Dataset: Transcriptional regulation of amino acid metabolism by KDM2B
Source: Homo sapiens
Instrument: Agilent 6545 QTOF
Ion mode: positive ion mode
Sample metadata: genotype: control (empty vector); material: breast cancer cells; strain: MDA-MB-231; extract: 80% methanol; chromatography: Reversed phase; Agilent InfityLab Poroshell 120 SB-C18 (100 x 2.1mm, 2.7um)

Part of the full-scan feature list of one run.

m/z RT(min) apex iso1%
324.1908 12.47 5.8e5 20
307.1641 12.47 2.7e5 -
228.1952 12.48 3.3e5 -
352.2219 12.48 2.0e5 -
270.1688 12.49 1.2e6 15
235.1320 12.49 1.1e6 -
718.9040 12.49 8.2e5 72
183.1374 12.52 6.9e5 -
195.1009 12.52 6.8e5 17
204.1588 12.52 1.7e5 -
211.1688 12.53 1.8e5 -
436.2526 12.53 1.7e5 -
368.2167 12.55 2.4e5 -
323.1595 12.56 6.2e5 17
340.1862 12.56 3.5e5 -
166.9845 12.57 3.0e5 -
153.1271 12.59 2.9e5 -
265.1027 12.61 4.5e5 -
283.1534 12.61 2.3e5 -
249.1478 12.63 3.9e5 15
225.1952 12.64 5.1e5 -
205.9874 12.66 4.3e5 -
185.1530 12.66 2.9e5 -
167.0224 12.66 2.4e5 -
169.0054 12.67 2.0e5 -
300.2161 12.68 1.3e6 17
145.9895 12.68 4.9e5 -
255.1583 12.69 1.5e6 16
298.1644 12.69 1.1e6 15
326.1956 12.69 3.1e5 21
332.3225 12.69 2.9e5 -
195.1377 12.69 2.1e5 -
232.1539 12.69 1.9e5 -
270.2057 12.69 1.8e5 -
793.5054 12.71 2.0e5 46
381.2423 12.73 9.7e5 38
441.7980 12.74 2.8e5 59
430.2597 12.74 2.5e5 40
508.1922 12.74 2.4e5 -
245.2215 12.75 2.4e5 -
479.3581 12.75 1.8e5 29
211.1799 12.81 1.2e6 12
200.1638 12.81 4.2e5 -
111.0805 12.81 2.1e5 -
223.0630 12.81 2.0e5 -
339.1355 12.82 7.8e5 20
209.1528 12.82 3.8e5 12
328.1415 12.82 2.6e5 -
124.1119 12.82 2.3e5 -
121.1010 12.82 2.0e5 -
273.2049 12.83 1.4e6 18
487.3735 12.83 1.4e6 34
180.1744 12.83 1.3e6 -
331.2580 12.83 1.3e6 -
317.2793 12.83 7.4e5 -
163.1476 12.83 6.7e5 17
298.1089 12.83 6.2e5 -
181.1582 12.83 5.5e5 -
287.2323 12.83 5.0e5 -
275.2322 12.83 3.2e5 -
541.2916 12.83 2.6e5 -
138.1274 12.83 2.2e5 -
316.2473 12.83 2.1e5 -
173.1320 12.83 1.9e5 -
282.1460 12.83 1.8e5 -
314.1628 12.83 1.8e5 -
117.1022 12.84 3.2e5 -
361.1531 12.84 2.0e5 -
344.1149 12.84 1.9e5 -
167.1063 12.84 1.8e5 -
131.1540 12.85 2.5e5 -
113.0960 12.87 3.1e5 -
157.1332 12.87 3.1e5 -
205.1216 12.87 1.8e5 -
349.2111 12.89 1.0e6 24
223.1324 12.89 2.5e5 -
163.1326 12.89 2.4e5 -
135.0802 12.90 2.5e5 -
302.2317 12.91 4.3e5 -
225.1842 12.91 2.0e5 -
195.1138 12.92 3.4e5 -
330.2627 12.92 2.0e5 -
419.3152 12.93 9.1e5 -
229.1792 12.94 5.3e5 -
260.2212 12.94 2.4e5 -
215.1634 12.96 4.0e5 -
232.1899 12.96 3.8e5 -
197.1641 12.97 1.2e6 -
320.2059 12.97 3.2e5 -
255.1581 12.97 1.8e5 -
242.2108 12.98 2.3e5 -
305.2788 12.99 7.2e5 -
823.5133 12.99 4.6e5 45
283.2007 12.99 4.5e5 18
679.4364 13.00 2.0e5 -
469.2316 13.00 1.9e5 -
438.2458 13.00 1.9e5 -
243.1946 13.01 4.6e5 -
265.1428 13.01 3.0e5 -
251.7325 13.01 2.7e5 39
203.1060 13.01 2.6e5 -
441.2720 13.01 2.3e5 -
89.1157 13.01 2.0e5 -
193.1583 13.01 1.8e5 -
257.2212 13.02 4.1e5 -
136.0211 13.02 2.5e5 -
169.0856 13.02 1.8e5 -
279.0920 13.04 1.4e6 23
270.2057 13.04 2.7e5 -
366.2371 13.04 2.5e5 -
177.1382 13.04 2.2e5 -
769.3322 13.04 2.0e5 -
434.2736 13.05 2.4e5 -
174.9878 13.06 4.5e5 -
606.8939 13.06 2.2e5 -
205.9872 13.07 4.7e5 -
136.1117 13.07 2.8e5 -
150.0152 13.07 1.8e5 -
475.3636 13.08 4.9e5 -
462.3431 13.08 2.3e5 -
435.3308 13.09 9.6e5 -
437.3104 13.09 5.9e5 24
291.1915 13.09 5.2e5 -
231.6056 13.09 3.6e5 -
414.2138 13.09 2.4e5 -
407.3005 13.10 1.5e6 -
476.1831 13.10 8.5e5 23
773.4923 13.10 4.4e5 51
361.2321 13.10 3.4e5 -
1171.8174 13.10 2.5e5 83
447.3331 13.10 2.3e5 -
460.2120 13.10 2.1e5 -
127.1115 13.10 2.0e5 -
824.5988 13.10 1.9e5 -
825.6014 13.10 1.8e5 -
249.1839 13.10 1.8e5 -
826.5758 13.12 5.3e5 39
310.1636 13.12 2.6e5 -
139.9628 13.12 2.1e5 -
505.4110 13.12 1.9e5 -
476.3666 13.12 1.9e5 -
616.4781 13.13 2.1e5 45
206.0105 13.14 4.7e5 -
134.9962 13.14 2.8e5 -
271.1897 13.15 4.4e5 -
257.1741 13.15 3.5e5 -
230.2110 13.15 3.3e5 -
229.1791 13.15 1.8e5 -
242.2299 13.16 4.4e5 -
302.2316 13.16 3.9e5 16
101.0963 13.16 2.8e5 -
127.0725 13.16 1.8e5 -
353.2218 13.17 2.7e5 35
194.1172 13.19 4.2e5 -
89.0794 13.19 2.5e5 -
288.1950 13.19 2.4e5 -
304.2110 13.19 2.4e5 -
117.1021 13.20 3.3e5 -
167.1426 13.20 2.3e5 -
173.1531 13.20 2.0e5 -
236.1851 13.21 1.2e6 -
264.2164 13.21 4.7e5 -
195.1376 13.22 3.9e5 -
212.1830 13.22 2.6e5 -
213.1479 13.22 2.6e5 -
230.1745 13.22 2.2e5 -
335.0903 13.23 5.1e5 17
713.4502 13.23 4.1e5 69
245.1740 13.24 4.5e5 -
475.9691 13.24 2.9e5 83
248.1849 13.25 1.3e6 10
259.1896 13.25 1.0e6 16
231.1584 13.25 5.5e5 -
217.1426 13.25 2.2e5 -
343.1872 13.27 3.3e5 36
89.1157 13.27 2.3e5 -
98.9844 13.28 9.8e5 -
135.0802 13.28 2.9e5 -
350.1008 13.29 6.7e5 24
706.4406 13.29 4.8e5 80
287.2207 13.29 1.8e5 -
327.0075 13.30 1.0e6 9
289.2476 13.30 8.3e5 19
245.1932 13.30 4.3e5 -
372.0645 13.30 3.9e5 13
167.1063 13.30 1.7e5 -
172.1690 13.31 9.2e5 12
165.1269 13.31 6.5e5 -
442.2061 13.31 3.7e5 20
331.0017 13.31 2.8e5 -
177.1382 13.31 2.2e5 -
262.2007 13.31 2.2e5 -
206.1900 13.31 2.1e5 -
223.0629 13.32 9.1e5 -
174.9879 13.32 3.7e5 -
464.3720 13.32 2.8e5 -
274.2008 13.35 2.0e5 -
246.1693 13.36 3.4e5 -
229.1430 13.36 2.2e5 -
131.1540 13.36 2.1e5 -
